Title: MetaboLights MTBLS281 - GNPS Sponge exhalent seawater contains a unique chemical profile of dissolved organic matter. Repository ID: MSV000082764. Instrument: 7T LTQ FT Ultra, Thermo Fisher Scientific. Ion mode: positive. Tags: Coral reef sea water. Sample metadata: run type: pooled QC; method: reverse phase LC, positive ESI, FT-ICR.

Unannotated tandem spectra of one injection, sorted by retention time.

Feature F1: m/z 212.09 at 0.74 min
strong (>30%): 194.0367 194.9462
medium (5-30%): 110.0142 114.1364 124.0517 126.0246 138.0572 152.1440 153.0628 154.8392 166.1777 166.9332 168.0338 169.0321 170.0192 170.8175 180.1127 182.0564 184.1357 185.1621
weak (<5%): 85.0239 86.0272 96.9977 118.9641 123.0627 129.0323 135.8209 149.0877 151.1601 155.9774 161.9224 176.1659 189.0077 191.0448 196.1469 197.1512

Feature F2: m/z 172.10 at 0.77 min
strong (>30%): 111.9207 125.9884 130.8746 143.9658 153.9890 154.9647
medium (5-30%): 60.0296 70.9952 85.0418 85.9721 88.9262 89.9133 94.8973 102.0103 110.0071 111.0002 112.9046 115.9661 127.1341 128.0963 129.9875 136.0623 145.1466
weak (<5%): 82.9490 84.0301 97.0713 100.0566 100.9100 109.1265 114.0291 129.1245 139.9269 141.9030 150.8283 157.1701 162.9438

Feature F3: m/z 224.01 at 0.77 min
strong (>30%): 164.0376 164.9466 182.8749 205.0733 205.9595
medium (5-30%): 93.0587 121.0910 122.9506 124.0405 135.9943 138.1095 139.9557 149.1497 152.1012 153.0521 161.0129 163.0669 168.0135 177.0161 178.0392 178.9987 179.9208 181.0665 181.9671 187.1472 191.9939 193.2469 195.0782 196.0128 200.9235 207.0209 208.0215
weak (<5%): 110.8806 135.1556 166.0403 209.1226

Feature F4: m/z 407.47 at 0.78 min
strong (>30%): 362.0443 389.0692 390.1182
medium (5-30%): 185.0459 189.1518 245.9214 276.7031 278.9879 280.0374 281.1202 287.9172 319.2386 337.6938 339.0381 344.1552 360.9449 367.1160 371.1415 379.0755 384.2843
weak (<5%): 169.0833 204.9167 287.0300 308.9167 345.1233 362.7076 365.9167 379.7866

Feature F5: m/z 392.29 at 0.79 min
strong (>30%): 148.9982 150.0361 167.0672 280.1643 374.1367
medium (5-30%): 112.8701 234.0274 260.7286 278.9069 302.1609 303.1559 309.2933 332.1508 332.8958 346.0429 347.2571 350.9224 355.7396
weak (<5%): 159.8723 215.0555 237.1097 273.9699 344.0308 349.9507

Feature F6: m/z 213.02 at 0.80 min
strong (>30%): 195.0806
medium (5-30%): 95.0187 135.0789 139.0512 153.0567 155.0654 167.0216 168.1245 169.1471 171.0476 177.1680 185.0513 194.0717 196.0656
weak (<5%): 80.9091 84.9862 87.9277 96.9661 99.9194 107.1195 110.0779 110.9850 121.0728 124.8341 128.0503 137.8987 140.9802 151.1023 154.0568 157.0773 171.9250 181.1785 197.1825

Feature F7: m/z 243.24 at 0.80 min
strong (>30%): 198.1236 225.0142
medium (5-30%): 173.0233 182.9969 197.0070 199.0021 201.0688 201.8767 207.0114 210.9715 215.1272 226.0449
weak (<5%): 88.1140 128.9882 131.0040 142.1412 145.1668 163.0330 169.0603 170.9879 184.1006 185.1314 187.0520 189.0279 200.0711 202.9940 216.1414

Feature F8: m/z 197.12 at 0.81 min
strong (>30%): 178.9996
medium (5-30%): 135.0973 137.0341 141.0978 151.0578 155.0381 161.0532 169.1246 180.1409
weak (<5%): 94.9767 109.1396 118.8904 123.0966 125.0628 127.0635 132.9734 137.9715 139.1192 152.1755 153.1403 154.1369 155.9679 165.0053 167.0733

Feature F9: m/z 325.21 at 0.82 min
strong (>30%): 268.0540 269.0929 307.0412
medium (5-30%): 283.1158 289.0900
weak (<5%): 280.2531 283.8567 293.2753 297.2678

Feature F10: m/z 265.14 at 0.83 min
strong (>30%): 237.0398 247.0783
medium (5-30%): 181.1071 201.1199 205.0500 207.1864 219.0663 219.8779 223.0799 224.0083 228.9621 233.1281 248.0017
weak (<5%): 120.8647 137.0356 149.0556 162.9813 166.8657 168.9945 183.0599 191.9249 203.1736 217.2121 221.0414 235.0863 248.9960

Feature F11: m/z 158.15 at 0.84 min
strong (>30%): 116.8822
medium (5-30%): 101.9411 106.8867 112.0621 115.9309 130.0669 139.9952 141.1161
weak (<5%): 98.0630 113.9712 115.0922 126.1283

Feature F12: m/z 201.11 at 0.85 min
strong (>30%): 128.9238 183.0329
medium (5-30%): 111.0133 141.0115 155.0593 155.9813 156.9953 158.9311 159.9704 165.0640 169.0359 173.0688
weak (<5%): 126.9678 143.1105 144.9930 151.0079 154.0983 171.0971 184.1359

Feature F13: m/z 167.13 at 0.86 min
strong (>30%): 110.9653 124.9920 125.8497 148.9576
medium (5-30%): 107.0509 121.0107 123.0103 139.0364 140.0929 150.1216
weak (<5%): 84.0159 97.0636 124.0691 135.0975

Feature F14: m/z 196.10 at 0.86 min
strong (>30%): 154.0056 154.8016 178.0336
medium (5-30%): 80.9284 84.0263 109.9877 123.8653 135.9784 137.0586 139.8970 149.0499 150.0302 150.9790 153.1458 160.9611 167.2096 168.1306 178.9836
weak (<5%): 90.0540 95.0630 98.0300 106.9942 111.9725 113.9683 119.0592 121.9777 128.0147 135.1296 147.9916 152.0056 169.0493

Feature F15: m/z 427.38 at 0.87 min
strong (>30%): 269.0822 287.1112
medium (5-30%): 128.9911 152.8198 192.9852 207.1635 352.2084 354.0414 373.2629 384.8967 386.2900 391.1553 408.8318
weak (<5%): 181.2233 221.0405 322.9716 337.0241 364.3728

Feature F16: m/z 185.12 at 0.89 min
strong (>30%): 167.0573
medium (5-30%): 139.0755 140.8774 142.8452 143.8654 149.1694 153.0336 157.0737 168.0132
weak (<5%): 70.9565 82.9785 92.9639 96.9803 109.0416 113.0716 121.0771 124.9837 125.8697 128.9442 155.1526

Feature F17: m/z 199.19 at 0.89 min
strong (>30%): 157.9367 181.0123
medium (5-30%): 96.9838 111.0004 121.1185 139.0926 153.0315 157.0339 163.1631 167.0024 168.8959 171.0747 182.0547
weak (<5%): 71.0014 82.0045 82.9960 84.0169 85.0780 93.1205 94.9232 106.9458 107.9941 122.0287 124.9095 129.0623 136.0351 137.1761 142.0775 143.0805 154.9990

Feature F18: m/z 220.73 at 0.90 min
strong (>30%): 178.0061 178.9700 202.0672 203.0386
medium (5-30%): 94.0790 111.0555 125.0315 136.0335 137.1117 139.1239 149.0686 152.9965 157.0388 158.9593 161.0470 161.8796 163.8659 164.9913 174.1578 175.0399 176.0352 177.1462 179.8957 185.1546 191.1852 192.0697 193.1516 204.1490
weak (<5%): 109.9645 122.1229 138.0369 146.0052 147.1872 159.9551 163.1002 200.1334

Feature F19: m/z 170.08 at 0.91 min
strong (>30%): 127.9310 152.0035
medium (5-30%): 98.0337 109.9209 110.9555 124.0716 125.0495 126.1237 141.8745 153.0270
weak (<5%): 59.9237 84.0530 86.0155 87.9366 99.9768 111.9867 114.0888 126.9963 129.0348 134.1298 138.0623 139.9712 149.0074

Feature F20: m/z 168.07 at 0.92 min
strong (>30%): 125.9144 150.0119
medium (5-30%): 97.9489 111.9029 123.8936 127.0231 137.9828 139.9480
weak (<5%): 107.9111 108.9165 111.0263 121.9978 125.0253 151.0588

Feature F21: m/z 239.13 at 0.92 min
strong (>30%): 220.9943
medium (5-30%): 110.9366 139.1463 167.0083 179.0250 193.0530 194.1471 197.0099 203.0856 211.0983 221.9786
weak (<5%): 125.1306 134.9607 137.0413 151.0975 163.0298 177.0518 195.0942 196.0315 197.8542 208.8962 224.1307

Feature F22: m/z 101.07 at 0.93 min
strong (>30%): 82.9824
medium (5-30%): 56.0197 57.9280 72.9519 73.9977 83.9529

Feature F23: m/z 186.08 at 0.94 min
strong (>30%): 168.0153
medium (5-30%): 125.9599 138.0659 139.9919 142.0193 143.9122 157.8522 169.0348
weak (<5%): 59.9003 113.9980 126.9313 129.9407 150.1230 154.1934 156.1167 159.1122 167.1200

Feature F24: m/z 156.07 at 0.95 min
strong (>30%): 113.9508 137.9431
medium (5-30%): 95.9383 109.9040 127.9942 139.0369 147.0206
weak (<5%): 58.0101 85.9146 96.8828 100.0180 111.1076 111.8710 113.0052 124.0181 126.0941 128.9155 141.0089

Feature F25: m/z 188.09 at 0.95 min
strong (>30%): 125.8941 141.9068 169.9719 171.0024
medium (5-30%): 110.9452 128.0253 129.0189 140.0332 144.0263 146.0536 146.8697 152.1627 155.9038 159.9214
weak (<5%): 59.9559 84.9389 99.9093 102.0436 112.9737 113.9632 115.8884 157.8069 166.9927 173.0742 176.1073

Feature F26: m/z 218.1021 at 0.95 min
strong (>30%): 167.9009 176.9525 186.0663 200.0277
medium (5-30%): 125.9884 138.0007 140.0845 158.1225 159.1030 172.0733 176.0255 190.1393 200.8714
weak (<5%): 84.0348 111.8416 119.9269 128.9995 142.0837 142.9874 145.0151 147.0707 148.0083 155.9942 160.8893 173.0933 174.0681 188.0706 199.0453 204.2362 208.9018

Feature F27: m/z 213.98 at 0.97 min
strong (>30%): 157.9041 173.0129 186.0482 195.0631 195.9870
medium (5-30%): 94.9683 96.0940 127.9364 129.0534 140.0433 152.8773 154.0873 155.0688 168.1406 168.9949 170.1600 171.1151 177.1962 178.0411 183.9143 197.1929
weak (<5%): 82.9327 106.8878 108.9944 110.0836 113.8571 127.0751 142.1315 157.0856 167.0590 181.1521 182.1531 185.0440 198.1849 199.1686

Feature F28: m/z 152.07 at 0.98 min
strong (>30%): 82.9686 109.9677 133.9801
medium (5-30%): 96.0337 110.8903 111.9969 122.0849 124.1140 125.0443 135.0711 137.0215
weak (<5%): 89.9995 107.9075 109.0276 132.0608

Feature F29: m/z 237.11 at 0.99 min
strong (>30%): 209.1272 218.9863
medium (5-30%): 137.0897 149.0305 165.0403 167.0433 172.9296 174.9881 177.1253 177.9923 179.0229 190.9873 191.9348 192.9889 195.1808 205.0507 220.0888
weak (<5%): 104.9341 110.9349 126.1139 140.9604 151.0626 159.1667 163.0940 180.0357 194.0339 195.8785 200.9853 207.1684 210.8589 234.2654

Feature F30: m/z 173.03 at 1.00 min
strong (>30%): 131.8916
medium (5-30%): 113.0500 144.9619 154.9777
weak (<5%): 112.0427 126.9462 130.9918 140.9965
